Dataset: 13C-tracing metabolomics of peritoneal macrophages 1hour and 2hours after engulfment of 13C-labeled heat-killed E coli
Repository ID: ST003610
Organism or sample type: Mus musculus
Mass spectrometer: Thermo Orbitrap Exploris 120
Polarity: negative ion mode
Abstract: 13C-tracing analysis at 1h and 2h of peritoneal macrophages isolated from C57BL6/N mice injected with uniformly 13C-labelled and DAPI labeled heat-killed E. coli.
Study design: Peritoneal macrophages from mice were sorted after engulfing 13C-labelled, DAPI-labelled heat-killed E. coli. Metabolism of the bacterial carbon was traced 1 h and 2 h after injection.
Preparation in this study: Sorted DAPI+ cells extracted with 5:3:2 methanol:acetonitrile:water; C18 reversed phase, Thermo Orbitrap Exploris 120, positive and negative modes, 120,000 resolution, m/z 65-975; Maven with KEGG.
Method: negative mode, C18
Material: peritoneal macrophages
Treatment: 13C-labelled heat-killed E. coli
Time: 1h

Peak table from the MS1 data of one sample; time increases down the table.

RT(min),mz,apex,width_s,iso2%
0.61,416.954,6.9e5,2,-
0.61,181.072,6.3e5,1,-
0.61,350.945,6.1e5,3,-
0.61,498.957,6.0e5,3,-
0.61,268.960,5.9e5,2,-
0.61,446.964,5.2e5,3,-
0.61,319.095,4.8e5,1,-
0.61,514.969,4.4e5,2,-
0.61,246.960,4.2e5,3,-
0.61,584.947,4.0e5,2,-
0.61,141.013,2.8e5,3,-
0.61,586.943,2.7e5,1,-
0.61,336.948,2.7e5,3,-
0.61,336.930,2.5e5,2,-
0.61,616.026,2.1e5,1,-
0.61,254.944,1.9e5,3,-
0.61,186.939,1.5e5,2,-
0.61,586.905,1.3e5,2,-
0.61,600.921,1.3e5,2,-
0.61,518.917,1.3e5,3,-
0.61,748.952,1.3e5,2,-
0.61,236.015,1.2e5,2,-
0.61,80.002,1.2e5,26,-
0.61,422.899,1.1e5,2,-
0.62,690.994,6.1e5,3,36
0.62,624.965,4.5e5,2,-
0.62,610.970,3.1e5,2,-
0.62,200.955,3.0e5,3,-
0.62,662.963,3.0e5,3,-
0.62,217.030,2.6e5,2,-
0.62,259.130,2.4e5,1,-
0.62,428.059,2.3e5,1,-
0.62,572.928,2.1e5,2,-
0.62,436.914,1.6e5,1,-
0.62,325.045,1.5e5,1,-
0.62,500.936,1.4e5,4,-
0.62,664.960,1.3e5,1,-
0.62,668.947,1.3e5,2,-
0.62,222.015,9.5e4,2,-
0.62,202.016,7.5e5,1,-
0.62,141.020,5.5e5,5,-
0.62,179.056,5.4e5,2,-
0.62,120.012,4.9e5,1,-
0.62,432.948,4.3e5,3,-
0.62,378.956,4.3e5,3,-
0.62,797.041,4.3e5,3,-
0.62,528.967,3.7e5,3,-
0.62,188.000,3.4e5,1,-
0.62,130.062,2.8e5,1,-
0.62,418.950,2.4e5,3,-
0.62,706.968,2.3e5,2,-
0.62,772.997,2.3e5,2,-
0.62,306.001,2.2e5,1,-
0.62,177.971,2.1e5,1,-
0.62,714.955,2.0e5,2,-
0.62,678.975,1.8e5,2,-
0.62,380.935,1.8e5,4,-
0.62,596.934,1.7e5,4,-
0.62,744.966,1.3e5,2,-
0.62,530.943,1.3e5,2,-
0.62,692.973,1.3e5,2,-
0.62,638.918,1.1e5,3,-
0.62,70.338,1.1e5,2,-
0.62,720.921,1.0e5,2,-
0.62,668.908,9.0e4,2,-
0.63,212.065,5.4e5,1,-
0.63,460.959,5.4e5,3,-
0.63,154.062,4.8e5,2,-
0.63,580.960,4.5e5,3,-
0.63,542.962,4.1e5,3,-
0.63,783.026,3.7e5,3,-
0.63,702.981,3.7e5,2,-
0.63,514.952,2.9e5,3,-
0.63,364.940,2.7e5,3,-
0.63,236.065,2.1e5,2,-
0.63,198.050,2.0e5,1,-
0.63,544.959,1.7e5,3,-
0.63,513.976,1.6e5,2,-
0.63,68.014,1.4e5,4,-
0.63,284.916,1.4e5,3,-
0.63,694.950,1.3e5,1,-
0.63,840.985,1.2e5,4,-
0.63,682.923,1.1e5,2,-
0.63,360.953,1.1e5,2,-
0.63,864.947,1.1e5,2,-
0.63,826.969,9.1e4,2,-
0.63,760.979,8.9e4,2,-
0.63,678.957,8.5e4,2,-
0.63,114.056,7.2e5,1,-
0.63,687.007,7.1e5,3,-
0.63,676.978,5.9e5,3,-
0.63,196.059,5.8e5,1,-
0.63,538.975,5.6e5,3,-
0.63,143.021,5.6e5,7,-
0.63,141.021,5.1e5,2,-
0.63,731.013,4.8e5,2,-
0.63,456.972,4.8e5,5,-
0.63,528.947,4.6e5,3,-
0.63,716.997,4.4e5,2,-
0.63,446.943,3.7e5,3,-
